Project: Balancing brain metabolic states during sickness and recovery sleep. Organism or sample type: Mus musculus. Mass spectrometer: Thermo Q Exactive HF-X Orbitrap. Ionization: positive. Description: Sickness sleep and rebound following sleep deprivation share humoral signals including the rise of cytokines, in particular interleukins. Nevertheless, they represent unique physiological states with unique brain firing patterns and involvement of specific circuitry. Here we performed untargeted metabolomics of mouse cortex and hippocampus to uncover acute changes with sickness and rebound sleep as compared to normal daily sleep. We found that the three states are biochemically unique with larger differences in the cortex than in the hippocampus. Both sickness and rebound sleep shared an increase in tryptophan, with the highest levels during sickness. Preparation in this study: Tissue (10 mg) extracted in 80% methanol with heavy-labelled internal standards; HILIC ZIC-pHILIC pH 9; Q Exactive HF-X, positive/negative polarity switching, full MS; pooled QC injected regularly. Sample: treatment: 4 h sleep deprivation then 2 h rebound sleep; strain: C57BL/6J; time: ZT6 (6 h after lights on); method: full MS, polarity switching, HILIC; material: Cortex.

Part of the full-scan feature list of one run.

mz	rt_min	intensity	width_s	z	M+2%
85.0284	5.91	1.7e6	7	-	-
212.0896	5.95	1.1e6	28	-	-
210.0794	5.95	2.8e5	42	-	-
212.0693	5.97	7.6e5	23	-	-
132.1135	5.97	5.9e5	10	-	-
132.0988	5.97	5.7e5	10	-	-
370.2332	5.97	4.1e5	19	-	-
173.1285	5.97	3.2e5	15	-	-
138.1157	5.98	2.4e6	15	-	-
145.0495	5.98	9.3e5	7	-	-
133.1052	6.00	4.9e6	9	1	-
125.0709	6.00	4.3e6	17	-	-
136.1049	6.00	2.7e5	280	-	-
85.0284	6.02	3.2e6	12	1	-
212.0890	6.02	8.8e5	18	-	-
144.1019	6.02	8.2e5	19	-	-
205.1206	6.02	8.1e5	14	-	-
201.0869	6.02	6.9e5	27	-	-
343.1891	6.02	4.8e5	15	-	-
180.1456	6.02	3.0e5	14	-	-
214.0907	6.04	5.3e6	45	-	-
204.1449	6.04	9.2e5	9	1	-
204.1108	6.04	3.3e5	8	-	-
119.0832	6.04	3.2e5	14	-	-
118.0887	6.06	4.4e5	15	-	-
204.1281	6.08	1.4e6	20	-	-
84.0444	6.08	1.3e6	16	-	-
116.0706	6.08	1.1e6	17	-	-
132.1036	6.08	8.2e5	6	-	-
215.1641	6.08	5.0e5	333	-	-
204.1316	6.08	4.9e5	9	-	-
118.0895	6.08	4.3e5	5	-	-
132.1057	6.08	3.5e5	12	-	-
204.1347	6.08	3.1e5	12	-	-
135.1015	6.10	3.4e6	27	-	-
157.0607	6.10	3.0e6	21	-	-
204.1175	6.10	1.5e6	14	-	-
204.0999	6.10	1.3e6	16	-	-
163.0793	6.10	1.2e6	15	1	-
204.1295	6.10	1.2e6	5	-	-
144.1383	6.12	7.8e5	17	-	-
201.0522	6.13	3.6e6	29	-	-
332.1464	6.13	5.3e5	24	-	-
304.1151	6.13	3.0e5	18	-	-
319.1148	6.17	3.1e5	21	-	-
714.4679	6.19	6.6e5	74	-	-
119.0855	6.19	4.5e5	36	-	-
125.0709	6.21	4.1e6	5	-	-
112.0869	6.21	4.0e5	12	-	-
210.1336	6.23	2.6e6	127	1	-
144.9821	6.23	1.5e6	87	-	-
139.0502	6.23	7.7e5	27	-	-
213.1232	6.23	3.3e5	37	-	-
186.1124	6.23	3.1e5	17	-	-
219.1742	6.27	4.1e5	267	-	-
307.0435	6.27	3.9e5	12	-	-
377.2502	6.27	2.9e5	16	-	-
372.1509	6.29	1.5e6	14	1	-
291.0695	6.29	9.5e5	12	-	-
537.1670	6.29	7.1e5	14	-	-
352.1232	6.29	3.2e5	24	-	-
407.1993	6.30	1.1e6	11	-	-
138.0428	6.30	8.5e5	12	-	-
400.1822	6.30	7.5e5	10	1	-
174.1488	6.32	3.1e5	16	-	-
74.0866	6.32	2.7e5	15	-	-
175.0713	6.34	1.7e6	12	-	-
91.1069	6.34	4.8e5	12	-	-
137.0589	6.34	4.8e5	15	-	-
137.0492	6.34	4.6e5	9	-	-
350.2064	6.34	3.8e5	16	-	-
199.0633	6.34	3.4e5	14	-	-
212.0896	6.36	1.0e6	19	-	-
127.1117	6.36	5.6e5	155	-	-
339.1636	6.36	5.4e5	25	-	-
138.0549	6.38	3.1e6	5	-	-
223.0341	6.38	5.6e5	30	-	-
125.0709	6.40	3.8e6	28	-	-
135.1015	6.40	3.1e6	10	-	-
133.0720	6.40	9.2e5	9	-	-
172.1160	6.40	8.8e5	172	-	-
146.9803	6.40	7.1e5	86	-	-
139.1329	6.40	3.5e5	9	-	-
173.0920	6.42	4.8e5	27	-	-
150.0540	6.42	2.9e5	9	-	-
158.0678	6.44	2.8e6	6	-	-
212.0894	6.44	1.1e6	17	-	-
156.0677	6.44	4.0e5	8	-	-
392.1479	6.45	2.8e6	7	1	-
356.1167	6.45	3.5e5	11	-	-
350.1029	6.45	3.0e5	10	-	-
150.0627	6.45	2.8e5	11	-	-
414.1299	6.45	2.7e5	7	-	-
122.0811	6.47	2.1e6	26	-	-
156.0682	6.47	6.2e5	9	-	-
152.1281	6.49	1.7e6	314	-	-
212.0895	6.49	1.1e6	20	-	-
156.0684	6.49	7.6e5	11	-	-
156.0874	6.49	6.9e5	10	-	-
102.0549	6.49	6.8e5	15	-	-
